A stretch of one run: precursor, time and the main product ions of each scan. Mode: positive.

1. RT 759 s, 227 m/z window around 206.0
m/z 55.055 I 23.3; m/z 67.054 I 8.5; m/z 79.059 I 7.9; m/z 81.077 I 8.0; m/z 83.093 I 10.0; m/z 91.060 I 12.5; m/z 95.054 I 10.0; m/z 98.988 I 25.5
m/z 100.116 I 100.0; m/z 204.081 I 7.6

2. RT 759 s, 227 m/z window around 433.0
m/z 55.055 I 100.0; m/z 82.073 I 12.8; m/z 83.057 I 9.5; m/z 83.093 I 29.3; m/z 98.988 I 72.1; m/z 100.079 I 11.0; m/z 100.116 I 84.7; m/z 111.044 I 13.4
m/z 182.154 I 18.1; m/z 210.149 I 22.4

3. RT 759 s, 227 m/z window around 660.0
m/z 55.055 I 16.1; m/z 83.093 I 18.4; m/z 100.116 I 100.0; m/z 111.044 I 12.9; m/z 182.154 I 47.6; m/z 209.165 I 17.1; m/z 210.149 I 27.6; m/z 619.480 I 60.4
m/z 620.483 I 24.9; m/z 641.461 I 24.2

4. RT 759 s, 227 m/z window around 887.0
m/z 87.050 I 56.0; m/z 89.066 I 100.0; m/z 101.062 I 87.7; m/z 103.078 I 53.2; m/z 112.896 I 42.2; m/z 117.055 I 43.5; m/z 117.091 I 34.5; m/z 128.954 I 84.9
m/z 164.921 I 67.6; m/z 210.149 I 45.0

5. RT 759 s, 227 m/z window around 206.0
m/z 55.055 I 23.2; m/z 67.054 I 8.5; m/z 79.059 I 8.8; m/z 81.077 I 8.5; m/z 83.093 I 9.6; m/z 91.060 I 12.3; m/z 95.054 I 9.4; m/z 95.090 I 7.8
m/z 98.988 I 25.1; m/z 100.116 I 100.0

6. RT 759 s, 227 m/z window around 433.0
m/z 55.055 I 100.0; m/z 82.073 I 12.9; m/z 83.093 I 29.0; m/z 98.988 I 68.9; m/z 100.079 I 11.5; m/z 100.116 I 87.0; m/z 111.044 I 14.6; m/z 182.154 I 19.4
m/z 210.149 I 23.9; m/z 227.175 I 12.0

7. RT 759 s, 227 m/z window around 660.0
m/z 55.055 I 17.2; m/z 83.093 I 18.1; m/z 100.116 I 100.0; m/z 111.044 I 12.5; m/z 182.154 I 45.9; m/z 209.165 I 16.1; m/z 210.149 I 25.7; m/z 619.479 I 75.8
m/z 620.483 I 30.1; m/z 641.461 I 28.2

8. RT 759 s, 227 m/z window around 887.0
m/z 87.050 I 62.4; m/z 89.066 I 100.0; m/z 101.062 I 92.8; m/z 103.078 I 55.9; m/z 112.896 I 43.1; m/z 117.055 I 45.0; m/z 117.091 I 35.9; m/z 128.954 I 86.2
m/z 164.921 I 68.3; m/z 210.149 I 43.3

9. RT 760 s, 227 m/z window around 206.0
m/z 55.055 I 25.5; m/z 67.054 I 9.1; m/z 79.059 I 8.9; m/z 81.077 I 10.0; m/z 83.093 I 11.2; m/z 85.072 I 8.5; m/z 91.059 I 13.3; m/z 95.054 I 11.1
m/z 98.988 I 23.2; m/z 100.116 I 100.0

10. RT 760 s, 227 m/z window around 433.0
m/z 55.055 I 100.0; m/z 82.073 I 11.8; m/z 83.057 I 11.1; m/z 83.093 I 28.9; m/z 98.988 I 63.8; m/z 100.079 I 10.4; m/z 100.116 I 88.3; m/z 111.044 I 14.6
m/z 182.154 I 17.7; m/z 210.149 I 21.7

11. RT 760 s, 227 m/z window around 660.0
m/z 55.055 I 15.7; m/z 83.093 I 18.4; m/z 100.116 I 100.0; m/z 182.154 I 47.6; m/z 209.165 I 17.5; m/z 210.149 I 26.3; m/z 619.479 I 91.6; m/z 620.483 I 37.6
m/z 641.461 I 34.2; m/z 642.465 I 14.2

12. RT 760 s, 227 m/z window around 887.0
m/z 87.050 I 56.9; m/z 89.066 I 100.0; m/z 101.062 I 81.2; m/z 103.078 I 50.6; m/z 112.896 I 40.5; m/z 117.055 I 41.0; m/z 117.091 I 32.3; m/z 128.954 I 78.7
m/z 164.921 I 63.0; m/z 210.149 I 39.0

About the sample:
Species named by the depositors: Air samples (PM2.5)
Acquired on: Q Exactive HF-X
Preparation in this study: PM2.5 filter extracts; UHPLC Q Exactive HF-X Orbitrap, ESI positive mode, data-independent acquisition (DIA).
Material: PM2.5 air sample
Setting: ambient air, Maldives
Method: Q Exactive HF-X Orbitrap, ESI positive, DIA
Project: MCOH LC-Orbitrap HRMS ESI+ POC Dataset
Repository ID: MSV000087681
